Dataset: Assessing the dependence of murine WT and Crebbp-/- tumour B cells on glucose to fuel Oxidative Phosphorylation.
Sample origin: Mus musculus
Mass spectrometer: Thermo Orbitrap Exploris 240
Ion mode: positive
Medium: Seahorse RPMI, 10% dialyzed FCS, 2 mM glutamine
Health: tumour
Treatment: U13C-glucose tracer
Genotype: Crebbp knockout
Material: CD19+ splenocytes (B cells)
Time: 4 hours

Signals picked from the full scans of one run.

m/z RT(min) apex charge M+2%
76.039 2.58 3.4e5 - -
140.082 2.58 2.9e5 - -
815.691 2.58 2.9e5 1 -
128.082 2.58 2.7e5 - -
142.098 2.58 2.7e5 - -
137.082 2.58 2.7e5 - -
388.197 2.58 2.5e5 - -
163.098 2.58 2.1e5 - -
350.327 2.58 1.7e5 - -
84.056 2.58 1.4e5 - -
366.211 2.58 1.4e5 - -
421.233 2.58 1.3e5 - -
162.105 2.58 1.1e5 - -
452.395 2.58 1.0e5 - -
424.363 2.58 9.3e4 - -
783.637 2.58 8.7e4 - -
286.238 2.58 7.9e4 - -
729.591 2.58 6.4e4 - -
251.091 2.58 5.6e4 - -
225.185 2.58 5.3e4 - -
536.166 2.60 7.1e5 1 -
249.206 2.60 5.2e5 - -
221.170 2.60 4.9e5 - -
178.159 2.60 4.2e5 - -
193.134 2.60 3.1e5 - -
336.181 2.60 2.9e5 - -
684.203 2.60 2.6e5 1 -
428.373 2.60 2.4e5 - -
174.128 2.60 2.4e5 - -
256.166 2.60 2.0e5 - -
104.107 2.60 1.8e5 - -
394.353 2.60 1.8e5 - -
251.103 2.60 1.6e5 - -
239.149 2.60 1.6e5 - -
146.084 2.60 1.5e5 - -
227.164 2.60 1.5e5 - -
170.096 2.60 1.5e5 - -
212.143 2.60 1.4e5 - -
370.186 2.60 1.2e5 - -
758.222 2.60 1.2e5 - -
315.123 2.60 1.2e5 - -
612.181 2.60 1.2e5 - -
360.181 2.60 1.2e5 - -
272.258 2.60 1.2e5 - -
254.150 2.60 1.1e5 - -
331.202 2.60 1.1e5 - -
552.403 2.60 1.1e5 - -
133.079 2.60 9.3e4 - -
494.361 2.60 9.2e4 - -
294.134 2.60 9.2e4 - -
195.138 2.60 9.0e4 - -
152.107 2.60 8.0e4 - -
468.390 2.60 7.9e4 - -
90.410 2.60 7.5e4 - -
211.133 2.60 7.1e4 - -
239.164 2.60 7.0e4 - -
454.293 2.61 9.8e5 - -
303.309 2.61 9.6e5 - -
707.428 2.61 8.8e5 1 -
244.191 2.61 8.5e5 - -
735.459 2.61 8.0e5 1 -
226.180 2.61 7.8e5 - -
313.176 2.61 7.8e5 1 -
438.298 2.61 5.5e5 - -
546.354 2.61 5.4e5 1 -
466.330 2.61 5.4e5 - -
508.376 2.61 5.3e5 - -
168.123 2.61 5.3e5 - -
518.322 2.61 5.1e5 - -
480.345 2.61 4.9e5 - -
426.358 2.61 4.8e5 - -
398.327 2.61 4.8e5 - -
510.392 2.61 4.6e5 - -
304.312 2.61 4.4e5 - -
86.097 2.61 3.6e5 - -
110.060 2.61 3.5e5 - -
538.387 2.61 3.2e5 - -
144.982 2.61 2.8e5 - -
371.327 2.61 2.7e5 - -
240.171 2.61 2.6e5 - -
251.139 2.61 2.5e5 - -
544.340 2.61 2.3e5 - -
392.192 2.61 2.1e5 - -
242.284 2.61 2.1e5 - -
480.309 2.61 2.1e5 - -
162.128 2.61 1.8e5 - -
272.113 2.61 1.4e5 - -
197.117 2.61 1.2e5 - -
213.149 2.61 1.2e5 - -
181.134 2.61 1.1e5 - -
226.159 2.61 1.1e5 - -
80.037 2.61 9.7e4 - -
132.102 2.61 9.1e4 - -
189.139 2.61 9.0e4 - -
314.269 2.61 8.7e4 - -
408.369 2.61 8.6e4 - -
181.122 2.61 8.4e4 - -
273.145 2.61 6.2e4 - -
328.202 2.61 5.8e4 - -
380.174 2.63 9.6e5 - -
217.155 2.63 9.2e5 - -
394.190 2.63 7.8e5 - -
343.296 2.63 7.1e5 - -
440.314 2.63 7.0e5 - -
244.133 2.63 5.4e5 - -
288.217 2.63 5.2e5 - -
416.337 2.63 5.2e5 - -
231.170 2.63 4.6e5 - -
232.118 2.63 4.5e5 - -
134.081 2.63 4.3e5 - -
265.166 2.63 4.1e5 - -
237.123 2.63 4.1e5 - -
214.253 2.63 4.1e5 - -
183.102 2.63 4.1e5 - -
309.181 2.63 3.9e5 - -
170.118 2.63 3.9e5 - -
388.306 2.63 3.3e5 - -
226.107 2.63 3.2e5 - -
225.123 2.63 2.8e5 - -
201.112 2.63 2.7e5 - -
198.112 2.63 2.7e5 - -
399.213 2.63 2.6e5 - -
180.102 2.63 2.6e5 - -
242.139 2.63 2.6e5 - -
261.121 2.63 2.5e5 - -
286.201 2.63 2.4e5 - -
244.118 2.63 2.4e5 - -
126.091 2.63 2.2e5 - -
210.112 2.63 2.1e5 - -
202.107 2.63 2.1e5 - -
295.165 2.63 2.0e5 - -
340.357 2.63 1.9e5 - -
112.076 2.63 1.8e5 - -
209.128 2.63 1.8e5 - -
230.175 2.63 1.7e5 - -
184.097 2.63 1.7e5 - -
224.092 2.63 1.7e5 - -
216.159 2.63 1.6e5 - -
216.123 2.63 1.5e5 - -
246.134 2.63 1.4e5 - -
284.295 2.63 1.4e5 - -
195.113 2.63 1.4e5 - -
300.144 2.63 1.4e5 - -
227.139 2.63 1.4e5 - -
217.107 2.63 1.3e5 - -
199.133 2.63 1.3e5 - -
240.123 2.63 1.3e5 - -
196.097 2.63 1.2e5 - -
167.118 2.63 1.2e5 - -
199.096 2.63 1.2e5 - -
308.197 2.63 1.1e5 - -
299.160 2.63 1.1e5 - -
230.102 2.63 1.1e5 - -
283.165 2.63 1.0e5 - -
197.128 2.63 1.0e5 - -
168.102 2.63 9.8e4 - -
347.197 2.63 9.7e4 - -
227.128 2.63 9.6e4 - -
331.186 2.63 9.5e4 - -
289.139 2.63 9.4e4 - -
117.102 2.63 7.7e4 - -
202.144 2.63 7.5e4 - -
185.117 2.63 7.5e4 - -
113.071 2.64 4.9e5 - -
302.196 2.64 2.5e5 - -
258.170 2.64 2.4e5 - -
173.092 2.64 1.7e5 - -
506.205 2.64 1.3e5 - -
198.124 2.64 1.1e5 - -
125.071 2.64 1.0e5 - -
142.086 2.64 9.9e4 - -
186.222 2.64 9.0e4 - -
298.347 2.64 8.9e4 - -
182.081 2.64 6.6e4 - -
400.379 2.66 2.8e5 - -
505.222 2.66 1.5e5 - -
246.170 2.67 7.2e5 1 -
229.061 2.67 6.2e4 - -
316.304 2.67 6.0e4 - -
85.076 2.69 6.4e5 - -
280.121 2.69 3.7e5 1 -
372.347 2.69 2.7e5 1 -
430.389 2.69 2.6e5 1 -
170.081 2.70 2.2e5 - -
323.175 2.73 8.0e4 - -
176.092 2.73 6.4e4 - -
290.196 2.73 6.0e4 - -
152.047 2.73 5.7e4 - -
194.085 2.75 8.9e5 - -
220.133 2.75 6.3e4 - -
118.123 2.76 1.9e5 - -
284.331 2.78 1.1e5 - -
212.088 2.80 3.3e5 - -
212.105 2.80 1.3e5 - -
403.361 2.81 9.5e4 - -
194.085 2.83 8.9e5 - -
551.211 2.83 7.2e4 - -
402.358 2.86 3.7e5 - -
124.087 2.86 3.3e5 - -
110.071 2.86 1.4e5 - -
